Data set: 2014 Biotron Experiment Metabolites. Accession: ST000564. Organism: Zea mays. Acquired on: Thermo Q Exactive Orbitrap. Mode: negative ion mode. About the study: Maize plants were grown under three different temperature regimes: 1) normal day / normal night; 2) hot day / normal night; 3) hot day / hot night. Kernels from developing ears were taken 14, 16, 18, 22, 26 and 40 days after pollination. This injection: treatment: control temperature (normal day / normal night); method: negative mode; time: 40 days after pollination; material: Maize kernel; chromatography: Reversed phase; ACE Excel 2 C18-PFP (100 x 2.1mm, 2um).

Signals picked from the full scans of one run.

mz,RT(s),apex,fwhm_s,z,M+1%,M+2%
113.0171,420,3.7e4,3,-,-,-
91.0260,420,2.9e4,3,-,-,-
92.0065,421,2.0e5,41,-,-,-
139.0035,421,3.6e4,111,-,-,-
388.8739,421,4.1e4,84,-,-,-
339.1297,422,1.1e5,4,1,16,-
222.0771,422,4.1e4,4,-,-,-
231.9311,422,9.1e4,662,-,-,-
320.8857,422,7.5e4,381,-,-,-
113.0181,422,3.0e4,3,-,-,-
405.1011,422,2.9e4,5,-,-,-
246.0436,423,4.1e4,4,-,-,-
112.9537,423,3.9e4,14,-,-,-
293.1242,423,5.9e4,5,-,-,-
188.9328,424,7.4e4,518,-,-,-
189.0768,424,6.3e4,4,-,-,-
91.0125,424,4.9e4,13,-,-,-
189.8889,424,4.7e4,33,-,-,-
401.1086,425,3.7e4,4,-,-,-
355.1069,426,5.3e4,3,-,-,-
120.0124,426,4.0e4,4,-,-,-
485.1865,426,3.6e4,4,-,-,-
326.9026,427,1.6e5,386,-,-,-
246.9365,427,3.7e4,134,-,-,-
499.1069,428,1.2e5,4,1,23,-
477.1250,428,1.1e5,4,1,22,-
96.9597,429,2.0e5,5,-,-,-
567.0944,429,3.9e4,4,1,22,-
90.9936,429,4.3e4,4,-,-,-
462.8779,429,3.0e4,47,-,-,-
381.0934,430,6.1e4,4,-,-,-
449.0799,430,3.0e4,4,-,-,-
459.1090,430,2.8e5,4,1,19,5
382.0996,430,1.4e5,4,1,15,-
527.0958,430,7.6e4,4,1,23,-
453.0917,430,7.2e4,4,1,21,-
450.0879,430,3.7e4,4,-,-,-
647.2757,430,3.4e4,2,-,-,-
595.0847,430,3.2e4,4,-,-,-
367.0982,430,3.2e4,4,-,-,-
189.0404,430,3.1e4,5,-,-,-
443.0942,430,2.8e4,4,-,-,-
521.0785,430,5.4e4,4,1,22,-
423.0599,430,4.0e4,4,-,-,-
421.1116,430,3.3e4,4,-,-,-
146.9610,431,1.6e5,4,-,-,-
261.0069,431,5.3e4,6,-,-,-
158.0821,431,1.2e5,5,1,10,-
113.0162,431,3.2e4,6,-,-,-
91.0262,431,2.9e4,7,-,-,-
339.1194,433,9.3e4,3,1,14,-
314.0699,433,3.5e4,4,-,-,-
407.1072,433,2.9e4,4,-,-,-
184.0613,434,5.2e4,4,-,-,-
120.0124,434,3.8e4,5,-,-,-
313.0929,434,8.0e4,4,1,17,-
112.9723,434,6.5e4,9,-,-,-
597.1047,434,3.7e4,4,-,-,-
529.1160,434,1.2e5,4,1,22,-
359.0976,434,8.8e4,4,1,21,-
90.9938,434,4.6e4,3,-,-,-
381.0795,435,5.2e4,4,1,21,-
394.8907,435,8.8e4,132,-,-,-
339.1296,435,5.8e4,4,-,-,-
293.1242,435,3.0e4,4,-,-,-
504.1352,435,3.1e4,4,-,-,-
369.1220,436,3.7e4,4,-,-,-
235.0195,436,2.9e4,10,-,-,-
96.9597,436,2.1e5,6,-,-,-
145.0505,436,1.8e5,19,1,9,-
213.0377,436,3.0e4,11,-,-,-
530.1507,436,9.4e4,5,1,24,-
199.0066,436,5.4e4,24,-,-,-
190.0541,437,3.8e4,5,-,-,-
198.0771,438,3.3e4,4,-,-,-
300.9022,439,6.8e4,131,-,-,-
91.0125,439,4.6e4,11,-,-,-
112.9532,439,4.2e4,5,-,-,-
126.9793,439,1.6e5,512,-,-,-
96.9597,439,2.0e5,3,-,-,-
111.0086,440,3.3e4,16,-,-,-
279.0842,440,1.2e5,4,1,11,-
342.0825,440,7.7e4,4,1,16,-
388.0880,440,5.4e4,4,-,-,-
343.1033,440,3.1e4,3,-,-,-
90.9799,440,2.9e4,6,-,-,-
153.0191,440,1.9e5,6,1,9,-
204.9561,441,8.6e4,493,-,-,-
78.9585,441,3.8e4,26,-,-,-
146.9610,441,1.6e5,9,-,-,-
112.9542,441,3.8e4,5,-,-,-
75.0081,441,1.0e5,35,-,-,-
129.0194,441,4.0e4,71,-,-,-
167.0323,441,3.2e4,13,-,-,-
393.1273,442,1.8e5,4,1,18,-
461.1145,442,6.9e4,5,1,23,-
455.1775,442,6.9e4,5,1,27,-
113.0170,442,3.8e4,6,-,-,-
315.1113,443,3.4e4,4,-,-,-
293.1241,443,3.1e4,4,-,-,-
112.9723,443,6.1e4,5,-,-,-
648.2140,443,4.3e4,5,1,27,-
90.9937,443,4.1e4,6,-,-,-
532.1670,444,3.2e4,5,-,-,-
713.1572,444,2.9e4,8,-,-,-
368.8891,445,4.5e4,128,-,-,-
487.1485,445,4.1e4,4,1,22,-
300.9318,446,3.3e4,129,-,-,-
112.9535,446,4.3e4,4,-,-,-
339.1558,446,9.0e4,5,1,21,-
342.0873,446,3.5e4,4,-,-,-
351.1558,447,1.4e5,5,1,25,-
445.1343,447,7.7e4,4,1,25,-
169.0142,447,4.3e4,14,-,-,-
232.9142,448,9.9e4,313,-,-,-
419.1429,448,3.0e4,5,-,-,-
129.0556,448,9.9e4,10,-,-,-
113.0179,448,3.7e4,4,-,-,-
395.1550,448,2.9e4,4,-,-,-
516.1655,449,9.6e4,4,1,23,-
538.1480,449,4.0e4,4,1,23,-
140.9861,449,3.5e4,59,-,-,-
113.0165,449,3.3e4,3,-,-,-
294.9531,449,3.1e4,65,-,-,-
146.9610,450,1.7e5,7,-,-,-
260.8730,450,6.3e4,121,-,-,-
304.9137,450,1.4e5,514,-,-,-
391.1148,451,1.2e5,4,1,15,-
313.0995,451,8.6e4,4,1,11,30
96.9597,451,2.1e5,13,-,-,-
472.1452,451,1.2e5,5,1,25,-
316.8961,451,5.4e4,115,-,-,-
377.1205,451,4.6e4,4,1,19,-
329.0871,451,3.7e4,3,-,-,-
784.1492,451,3.1e4,4,-,-,-
372.0935,452,7.4e4,5,1,19,-
113.0179,452,4.3e4,2,-,-,-
91.0266,452,3.0e4,2,-,-,-
164.9272,452,2.6e5,286,-,-,-
175.9593,452,1.8e5,453,-,-,-
440.8891,452,4.1e4,133,-,-,-
176.9602,453,6.7e4,338,-,-,-
401.1084,453,3.2e4,4,-,-,-
443.1920,453,3.8e4,4,-,-,-
111.0087,453,3.3e4,2,-,-,-
500.1348,453,6.5e4,4,1,24,-
522.1156,453,2.9e4,5,-,-,-
389.1215,454,2.9e4,3,-,-,-
361.1117,455,1.6e5,4,1,21,-
504.0733,455,1.2e5,4,1,26,-
181.0506,455,7.8e4,4,-,-,-
498.0572,455,6.3e4,4,-,-,-
395.1549,455,4.0e4,3,-,-,-
414.1032,455,3.0e4,4,-,-,-
458.0675,455,1.1e5,4,1,19,-
391.1234,455,9.4e4,4,1,17,-
429.0991,455,5.1e4,4,-,-,-
426.0575,455,5.0e4,4,1,11,32
572.0618,455,4.9e4,4,-,-,-
113.0164,455,3.6e4,6,-,-,-
459.1098,455,3.0e4,4,-,-,-
466.0756,455,3.0e4,4,-,-,-
174.9497,455,3.0e4,6,-,-,-
112.9724,456,6.2e4,4,-,-,-
90.9938,456,4.6e4,4,-,-,-
146.9610,456,1.6e5,10,-,-,-
393.0830,456,9.2e4,4,1,17,-
504.1349,456,3.6e4,4,-,-,-
112.9547,457,3.0e4,6,-,-,-
523.1665,458,1.1e5,4,1,22,-
352.1033,458,4.2e4,4,-,-,-
235.9260,458,9.0e4,181,-,-,-
112.9726,458,6.0e4,2,-,-,-
270.0441,459,4.4e4,5,-,-,-
463.1280,459,6.7e4,5,-,-,-
112.9535,459,4.1e4,2,-,-,-
389.1816,459,4.9e4,4,1,29,-
96.9597,460,1.9e5,8,-,-,-
293.1007,460,4.8e4,4,-,-,-
341.0870,460,2.6e5,5,1,17,4
359.0976,460,9.1e4,5,1,22,-
146.9610,461,1.6e5,3,-,-,-
93.0075,461,9.9e4,384,-,-,-
447.1876,461,8.7e4,5,1,27,-
408.0754,461,5.0e4,4,-,-,-
91.0127,461,4.0e4,5,-,-,-
174.9339,461,2.9e4,5,-,-,-
172.0979,461,3.7e4,9,-,-,-
554.1497,462,7.2e4,4,1,29,-
361.1117,462,9.8e4,6,1,16,-
500.1412,462,3.7e4,5,-,-,-
429.0991,463,3.2e4,6,-,-,-
410.0628,463,9.7e4,5,1,18,-
382.1136,463,8.0e4,4,-,-,-
352.0312,463,6.4e4,4,-,-,-
404.0458,463,5.4e4,5,-,-,-
332.0472,463,4.9e4,4,-,-,-
478.0514,463,4.7e4,4,1,26,-
472.0340,463,4.4e4,4,1,25,-
206.1012,463,2.3e5,4,1,10,-
